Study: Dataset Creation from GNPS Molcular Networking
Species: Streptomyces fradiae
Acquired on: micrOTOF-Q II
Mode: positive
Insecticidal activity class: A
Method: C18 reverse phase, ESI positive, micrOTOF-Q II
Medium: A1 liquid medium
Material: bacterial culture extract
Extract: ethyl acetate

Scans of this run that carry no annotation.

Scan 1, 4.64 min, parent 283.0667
strong (>30%): 123.078 130.062 283.069
medium (5-30%): 103.055 109.068 110.070 118.064 122.069 131.066 158.065 257.141 264.092 265.058 266.069 268.118
weak (<5%): 93.037 94.036 95.061 96.070 97.071 98.051 104.059 107.051 110.004 112.015 115.050 117.094 120.046 134.061 139.095 159.064 201.919 209.098 213.260 263.185 280.150

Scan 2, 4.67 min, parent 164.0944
strong (>30%): 95.064 103.050 105.065 108.062 117.054 120.077 121.079
medium (5-30%): 106.059

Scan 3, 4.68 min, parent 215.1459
strong (>30%): 94.058 95.042 96.067 103.051 104.043 105.046 107.052 109.073 110.065 112.112 113.067 114.084 130.074 132.062 141.102
medium (5-30%): 91.052 93.056 94.896 98.041 100.969 102.051 111.062 115.066 116.967 119.045 120.071 122.094 126.105 133.069 140.063 142.090 144.074 154.116 165.088 169.132 197.127

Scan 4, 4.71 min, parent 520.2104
strong (>30%): 136.059 310.113
medium (5-30%): 296.132 311.111

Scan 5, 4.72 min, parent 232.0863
strong (>30%): 119.036 136.066 137.053
medium (5-30%): 91.053 93.983 94.035 95.051 103.026 104.047 107.955 108.066 108.115 109.080 110.062 111.053 112.030 113.028 115.054 116.071 117.069 118.061 121.031 123.079 128.048 130.060 132.080 143.068 143.914 145.085 147.062 155.037 157.057 160.075 162.066 172.071 188.063

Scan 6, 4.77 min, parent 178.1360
strong (>30%): 108.075 109.079 135.089 178.135
medium (5-30%): 91.050 93.052 94.058 95.060 96.071 97.078 103.049 104.050 105.058 106.063 107.069 110.079 117.054 119.060 120.074 121.076 122.072 123.098 130.068 133.075 134.077 137.106 149.107
weak (<5%): 92.047 111.087 114.036 116.051 132.122 136.083 150.096 162.083 176.114

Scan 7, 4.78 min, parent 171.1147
strong (>30%): 98.094 99.097 107.045
medium (5-30%): 91.042 95.081 96.079 98.033 99.026 100.068 104.040 112.015 113.028 113.087 114.031 124.069 126.086 130.090 169.069
weak (<5%): 98.881 125.958

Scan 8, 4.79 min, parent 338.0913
strong (>30%): 98.065 106.065 206.061 313.046 319.111 320.117 336.169
medium (5-30%): 99.003 104.051 105.059 107.037 108.039 110.029 123.136 123.982 131.073 132.044 135.062 135.111 143.071 145.076 155.053 261.030 266.091 290.033 292.115 294.194 301.196 303.119 308.127 309.121 310.197 317.071 321.121 322.094 323.135

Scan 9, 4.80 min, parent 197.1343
strong (>30%): 98.054
medium (5-30%): 85.021 91.049 93.050 94.059 97.022 99.059 106.071 107.051 108.057 109.078 110.071 111.030 112.095 113.070 122.077 123.040 126.054 135.104 138.097 153.132 167.111 171.078 178.093
weak (<5%): 96.048 115.036 118.058 119.055 132.069 140.041 143.007 149.088

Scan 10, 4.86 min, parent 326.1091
strong (>30%): 110.038 112.019 135.022 152.062 308.124 324.147
medium (5-30%): 96.054 97.027 105.066 106.065 109.046 111.086 124.092 127.038 130.069 131.062 133.052 136.050 137.065 140.031 142.062 144.047 153.048 178.118 189.032 190.102 261.027 265.207 279.121 279.986 280.111 282.072 289.049 290.117 296.145 310.143

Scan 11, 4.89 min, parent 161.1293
strong (>30%): 102.095 103.049 109.046 120.053 129.058
medium (5-30%): 102.957 104.044 130.059 159.098

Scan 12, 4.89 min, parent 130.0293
strong (>30%): 112.024
medium (5-30%): 114.024 130.028

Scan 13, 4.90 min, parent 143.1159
strong (>30%): 112.018 113.031 126.035
medium (5-30%): 112.945 115.049 118.057 124.069
weak (<5%): 114.981

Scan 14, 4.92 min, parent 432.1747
strong (>30%): 118.064 123.074 285.133 302.109 369.129 414.152 430.223
medium (5-30%): 94.057 102.085 107.045 112.031 115.055 119.062 124.089 133.021 136.056 139.091 144.090 146.058 164.064 248.175 255.060 292.077 300.153 303.106 312.070 313.113 318.101 331.121 340.124 355.070 387.203 398.084 399.149 412.158 429.222

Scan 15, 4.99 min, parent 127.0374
strong (>30%): 127.036
medium (5-30%): 112.027

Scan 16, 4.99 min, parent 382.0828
strong (>30%): 382.081
medium (5-30%): 112.020 351.067 364.070 365.085 380.102
weak (<5%): 107.047 109.053 110.060 122.067 123.069 124.071 136.061 221.984 252.030 256.052 263.011 266.082 277.084 282.045 282.148 288.132 292.971 293.114 294.055 303.125 320.125 324.158 330.050 335.079 337.037 340.047 340.991 345.109 362.109 368.121

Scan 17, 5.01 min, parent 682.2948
strong (>30%): 481.170 482.175
medium (5-30%): 280.046 297.052 463.159 479.170 483.165
weak (<5%): 281.054

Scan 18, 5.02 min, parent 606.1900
strong (>30%): 405.068
medium (5-30%): 380.055 387.061 398.076 403.090 404.097 406.081 408.083 480.161 606.194
weak (<5%): 395.089 400.069 407.059 481.153

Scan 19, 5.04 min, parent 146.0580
strong (>30%): 89.034 91.051 102.083 112.016 113.028 114.033 115.024 117.055 118.061 127.036 128.032 146.060

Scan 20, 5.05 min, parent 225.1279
strong (>30%): 91.048 93.052 94.062 96.072 103.055 105.066 106.052 107.055 108.070 111.122 113.029 113.085 115.051 119.054 120.040 121.014 122.061 125.080 125.971 127.045 141.094 147.054
medium (5-30%): 54.913 91.127 97.006 98.059 110.075 117.049 129.096 135.059 136.071 140.045 146.035 180.039 191.070

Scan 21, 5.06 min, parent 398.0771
strong (>30%): 398.077
medium (5-30%): 120.051 137.092 262.045 263.124 264.145 265.080 277.013 281.027 293.030 293.990 300.117 311.032 333.137 344.107 356.073 362.104 367.043 368.076 378.118 379.125 380.080 381.140 396.150
weak (<5%): 114.088 137.045 150.103 250.086 283.033 312.203 324.085 335.121 358.028 363.177 382.152 392.097

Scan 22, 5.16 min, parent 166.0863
strong (>30%): 94.060 105.063
medium (5-30%): 91.044 95.056 103.053 106.069 107.057 108.066 110.092 112.078 119.034 121.096 124.007 124.072 135.084

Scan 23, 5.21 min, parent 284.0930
strong (>30%): 130.065
medium (5-30%): 95.063 103.052 109.062 117.060 131.065 158.061 265.085 266.088 267.088 268.133 282.146
weak (<5%): 91.051 105.062 108.077 111.051 116.040 118.064 120.087 121.019 123.079 133.041 147.052 161.051 168.041

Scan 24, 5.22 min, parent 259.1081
strong (>30%): 107.047 125.070 130.062 259.106
medium (5-30%): 86.058 91.054 95.053 96.080 99.047 102.085 103.054 104.043 106.064 108.056 110.053 111.108 111.986 115.059 117.064 118.062 119.045 121.068 124.102 126.065 127.079 128.062 132.042 133.056 134.057 135.071 136.076 146.095 148.086 152.079 203.110 257.125

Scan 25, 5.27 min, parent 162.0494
strong (>30%): 105.032 106.068 116.049 120.047
medium (5-30%): 89.037 93.045 94.063 102.041 104.042 107.054 122.057 136.041

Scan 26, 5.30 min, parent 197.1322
strong (>30%): 94.001 95.064 96.081 97.053 98.057 99.053 103.058 105.040 106.061 107.063 108.059 109.069 111.025 112.094 113.108 128.050 135.093 141.095 147.101 154.047 168.102
medium (5-30%): 91.053 93.050 103.859 104.058 107.903 114.134 115.034 120.044 122.071 124.098 130.059 134.070 152.079 165.075 167.091

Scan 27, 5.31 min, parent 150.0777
strong (>30%): 110.053 134.057
medium (5-30%): 91.045 102.085 109.050 109.136 118.153 133.937 134.170 136.072

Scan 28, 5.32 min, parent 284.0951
strong (>30%): 130.065 267.086
medium (5-30%): 103.053 122.091 129.050 131.066 158.063 159.063 266.101 282.127
weak (<5%): 121.051 123.089 143.055 268.137

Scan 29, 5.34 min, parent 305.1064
strong (>30%): 277.111 305.105
medium (5-30%): 110.067 122.070 123.079 278.114
weak (<5%): 97.012 111.025 124.079 260.080 287.136

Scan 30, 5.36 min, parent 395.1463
strong (>30%): 263.106
medium (5-30%): 133.070 185.108 264.118 265.110 371.076 376.126 378.109
weak (<5%): 163.065 258.098 259.138 262.766 284.126 285.133 286.119 294.227 304.148 308.000 317.057 323.103 358.123 359.157 393.126 393.308

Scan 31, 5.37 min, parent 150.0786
strong (>30%): 107.055 110.072 134.059
medium (5-30%): 88.032 106.069 110.896 121.077 134.924 143.070
weak (<5%): 137.143

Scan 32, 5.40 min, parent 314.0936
strong (>30%): 107.038 109.050 124.081 129.044 130.065 134.044 137.065 279.110 294.162 295.105 296.103 297.085 297.218 298.138 299.108 312.085
medium (5-30%): 95.063 98.085 99.019 102.081 103.039 113.023 122.073 160.087 172.047 182.043 250.103 253.156 263.123 266.136 267.115 268.168 271.047 274.107 276.225 284.104

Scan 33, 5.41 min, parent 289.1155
strong (>30%): 271.107 287.146 289.118
medium (5-30%): 91.048 105.059 122.059 123.076 126.036 132.039 145.054 253.985 256.041 257.019 269.135 272.107 273.108 277.023 279.714
weak (<5%): 104.058 109.093 110.071 111.076 121.022 127.129 137.053 139.093 147.078 151.094 160.084 181.075 206.083 246.060 253.090 262.089 274.091 275.039

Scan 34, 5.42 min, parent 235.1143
strong (>30%): 103.052 120.079
medium (5-30%): 91.052 92.051 96.028 104.051 105.067 115.058 117.049 119.061 160.073
weak (<5%): 106.058 107.066 116.045 118.064 121.072

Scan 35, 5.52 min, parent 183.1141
strong (>30%): 97.070 97.995 107.060 108.071 109.034 109.093 110.055 113.055 115.038 120.069 122.078 123.091 124.093 153.083
medium (5-30%): 91.048 93.043 94.067 100.117 103.062 105.076 109.999 110.982 111.978 118.056 123.938 136.100 137.087 141.082 147.020 147.088 155.053

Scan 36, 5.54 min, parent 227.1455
strong (>30%): 98.049 114.091 115.081 125.068
medium (5-30%): 89.034 92.045 95.052 96.038 97.032 103.062 106.061 107.055 108.059 109.079 111.105 113.029 113.065 120.046 123.079 126.133 127.052 128.039 133.069 136.108 140.041 142.928 143.076 144.036 151.063 153.064 155.057 156.064 157.079 174.114 209.128 212.117

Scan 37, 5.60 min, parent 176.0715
strong (>30%): 103.049 104.046 105.045 130.061
medium (5-30%): 106.055 131.067 133.052 134.051 161.047
weak (<5%): 102.038

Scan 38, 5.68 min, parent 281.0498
strong (>30%): 147.091
medium (5-30%): 120.078 123.075 131.059 132.067 148.094
weak (<5%): 121.081 122.070

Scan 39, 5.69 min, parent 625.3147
strong (>30%): 367.172 625.314
medium (5-30%): 368.163
weak (<5%): 137.062 261.120 279.133 285.117 294.116 298.124 308.103 315.106 317.049 322.106 331.120 333.069 333.162 335.100 342.101 344.157 345.123 359.148 362.070 363.157 364.059 365.070 365.174 366.134 369.152 407.186 408.165 424.231 425.199 491.265 561.283 590.278 623.191

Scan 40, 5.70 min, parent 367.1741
strong (>30%): 107.057 123.076 321.161 333.098 349.142 350.126 351.115 365.128
medium (5-30%): 92.048 106.042 108.037 124.117 125.115 126.085 130.056 132.089 146.102 154.071 163.086 173.091 221.129 261.103 268.109 271.093 288.076 293.165 300.117 301.059 307.124 316.083 319.143 324.044 332.111 339.165 347.162 359.092
